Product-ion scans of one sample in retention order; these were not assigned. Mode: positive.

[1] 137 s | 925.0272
pico m/z 321.9297, int. 6
pico m/z 565.9665, int. 7
pico m/z 657.9819, int. 5
pico m/z 677.9796, int. 13
pico m/z 678.9653, int. 5
pico m/z 789.9922, int. 13
pico m/z 922.0102, int. 100
pico m/z 923.0161, int. 36

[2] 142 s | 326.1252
pico m/z 98.9832, int. 19
pico m/z 104.0461, int. 14
pico m/z 106.0609, int. 24
pico m/z 110.8471, int. 19
pico m/z 116.9360, int. 15
pico m/z 131.0350, int. 21
pico m/z 132.0463, int. 18
pico m/z 135.0603, int. 17
pico m/z 149.9837, int. 14
pico m/z 151.0619, int. 22
pico m/z 164.0695, int. 66
pico m/z 165.0750, int. 22
pico m/z 166.0508, int. 45
pico m/z 166.0871, int. 78
pico m/z 178.0628, int. 15
pico m/z 181.0746, int. 23
pico m/z 182.0810, int. 14
pico m/z 196.0959, int. 100
pico m/z 197.1050, int. 22
pico m/z 222.1109, int. 15
pico m/z 240.9683, int. 18
pico m/z 308.1121, int. 17

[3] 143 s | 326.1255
pico m/z 104.0523, int. 10
pico m/z 108.0177, int. 11
pico m/z 122.0577, int. 10
pico m/z 134.0626, int. 21
pico m/z 137.0638, int. 11
pico m/z 138.0551, int. 18
pico m/z 138.0840, int. 11
pico m/z 151.0635, int. 23
pico m/z 154.0918, int. 11
pico m/z 164.0705, int. 100
pico m/z 165.0771, int. 30
pico m/z 166.0509, int. 60
pico m/z 166.0860, int. 89
pico m/z 167.0111, int. 14
pico m/z 167.0942, int. 19
pico m/z 184.9618, int. 11
pico m/z 192.0608, int. 11
pico m/z 192.1009, int. 15
pico m/z 196.0969, int. 93
pico m/z 223.0879, int. 11
pico m/z 255.9976, int. 10
pico m/z 259.9679, int. 11

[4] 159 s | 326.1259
pico m/z 105.0514, int. 7
pico m/z 121.0542, int. 7
pico m/z 131.1705, int. 7
pico m/z 134.0633, int. 8
pico m/z 138.0537, int. 13
pico m/z 145.0334, int. 9
pico m/z 151.0625, int. 14
pico m/z 161.8229, int. 7
pico m/z 163.9057, int. 8
pico m/z 164.0702, int. 66
pico m/z 165.0764, int. 28
pico m/z 166.0182, int. 7
pico m/z 166.0500, int. 39
pico m/z 166.0867, int. 78
pico m/z 167.0496, int. 11
pico m/z 167.0890, int. 14
pico m/z 192.1019, int. 10
pico m/z 196.0978, int. 100
pico m/z 197.1004, int. 16
pico m/z 202.0027, int. 8
pico m/z 204.0757, int. 8
pico m/z 326.1239, int. 10

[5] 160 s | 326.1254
pico m/z 100.8952, int. 7
pico m/z 104.0514, int. 7
pico m/z 113.0250, int. 10
pico m/z 117.9779, int. 7
pico m/z 120.0808, int. 14
pico m/z 134.0617, int. 10
pico m/z 138.0579, int. 14
pico m/z 144.0811, int. 7
pico m/z 150.0540, int. 7
pico m/z 151.0616, int. 17
pico m/z 152.0897, int. 7
pico m/z 164.0699, int. 69
pico m/z 165.0769, int. 39
pico m/z 166.0499, int. 44
pico m/z 166.0871, int. 100
pico m/z 167.0560, int. 12
pico m/z 169.0407, int. 8
pico m/z 181.0738, int. 7
pico m/z 192.0718, int. 7
pico m/z 196.0963, int. 92
pico m/z 197.1007, int. 9
pico m/z 222.1141, int. 7

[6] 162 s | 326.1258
pico m/z 118.0644, int. 5
pico m/z 120.0829, int. 8
pico m/z 122.0585, int. 5
pico m/z 132.0458, int. 7
pico m/z 134.0576, int. 7
pico m/z 136.0707, int. 5
pico m/z 148.9667, int. 5
pico m/z 150.0594, int. 6
pico m/z 150.8773, int. 6
pico m/z 151.0618, int. 9
pico m/z 164.0701, int. 46
pico m/z 165.0754, int. 18
pico m/z 166.0501, int. 47
pico m/z 166.0862, int. 57
pico m/z 167.0562, int. 9
pico m/z 167.0882, int. 8
pico m/z 192.0652, int. 5
pico m/z 196.0969, int. 100
pico m/z 198.1040, int. 5
pico m/z 218.0836, int. 6
pico m/z 296.1158, int. 5
pico m/z 326.1277, int. 13

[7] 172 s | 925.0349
pico m/z 175.9879, int. 4
pico m/z 321.9263, int. 10
pico m/z 339.9417, int. 5
pico m/z 433.9342, int. 6
pico m/z 565.9647, int. 5
pico m/z 677.9848, int. 8
pico m/z 678.9747, int. 5
pico m/z 789.9857, int. 18
pico m/z 790.9985, int. 8
pico m/z 921.8493, int. 5
pico m/z 922.0155, int. 100
pico m/z 923.0126, int. 40

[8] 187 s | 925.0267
pico m/z 453.9693, int. 7
pico m/z 565.9644, int. 6
pico m/z 677.9699, int. 7
pico m/z 789.9915, int. 14
pico m/z 790.9985, int. 6
pico m/z 922.0137, int. 100
pico m/z 923.0095, int. 32

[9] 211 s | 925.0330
pico m/z 247.9342, int. 4
pico m/z 250.9138, int. 4
pico m/z 321.9265, int. 4
pico m/z 453.9500, int. 6
pico m/z 563.9801, int. 4
pico m/z 565.9598, int. 8
pico m/z 677.9684, int. 11
pico m/z 678.9883, int. 6
pico m/z 789.9885, int. 14
pico m/z 790.9897, int. 5
pico m/z 922.0100, int. 100
pico m/z 923.0070, int. 50

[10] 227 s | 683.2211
pico m/z 130.1696, int. 16
pico m/z 145.0551, int. 17
pico m/z 156.9487, int. 15
pico m/z 185.0377, int. 21
pico m/z 201.0084, int. 13
pico m/z 303.0849, int. 13
pico m/z 303.8788, int. 14
pico m/z 318.9948, int. 12
pico m/z 323.9084, int. 13
pico m/z 326.1041, int. 16
pico m/z 329.1198, int. 100
pico m/z 330.1465, int. 14
pico m/z 331.1211, int. 18
pico m/z 332.1993, int. 13
pico m/z 357.1476, int. 13
pico m/z 393.0588, int. 15
pico m/z 404.0447, int. 13
pico m/z 427.9683, int. 13
pico m/z 481.9911, int. 20
pico m/z 514.0144, int. 15
pico m/z 516.5037, int. 17
pico m/z 519.1486, int. 13

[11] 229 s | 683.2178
pico m/z 135.0418, int. 10
pico m/z 197.0298, int. 8
pico m/z 217.1206, int. 13
pico m/z 218.9957, int. 11
pico m/z 238.7556, int. 10
pico m/z 243.0180, int. 11
pico m/z 244.9953, int. 11
pico m/z 321.2594, int. 10
pico m/z 326.1041, int. 13
pico m/z 329.0290, int. 10
pico m/z 329.1179, int. 100
pico m/z 330.1356, int. 10
pico m/z 335.0966, int. 10
pico m/z 346.2711, int. 9
pico m/z 369.6865, int. 10
pico m/z 377.0974, int. 12
pico m/z 380.2151, int. 12
pico m/z 468.4071, int. 11
pico m/z 518.9579, int. 9
pico m/z 537.1414, int. 11
pico m/z 542.1533, int. 10
pico m/z 677.9625, int. 8

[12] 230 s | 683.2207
pico m/z 97.0247, int. 9
pico m/z 111.9036, int. 10
pico m/z 136.1055, int. 9
pico m/z 163.0396, int. 10
pico m/z 171.0008, int. 8
pico m/z 201.0017, int. 8
pico m/z 253.7955, int. 10
pico m/z 318.9946, int. 8
pico m/z 326.1221, int. 7
pico m/z 329.0688, int. 9
pico m/z 329.1182, int. 100
pico m/z 330.1205, int. 17
pico m/z 331.1284, int. 20
pico m/z 335.0820, int. 15
pico m/z 345.0910, int. 8
pico m/z 361.0622, int. 8
pico m/z 377.0858, int. 10
pico m/z 381.0615, int. 8
pico m/z 474.9166, int. 7
pico m/z 589.9492, int. 7
pico m/z 612.9376, int. 12
pico m/z 649.1361, int. 7

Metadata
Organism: Psychotria acuminata
Mass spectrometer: impact
Preparation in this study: Plant extracts analysed at 10x, 20x or 100x dilution by LC-MS/MS on a Bruker impact QTOF.
Sample: dose: 10x dilution; material: plant extract
Project: Psychotria Plant Extracts
Tags: Psychotria, Plant
MassIVE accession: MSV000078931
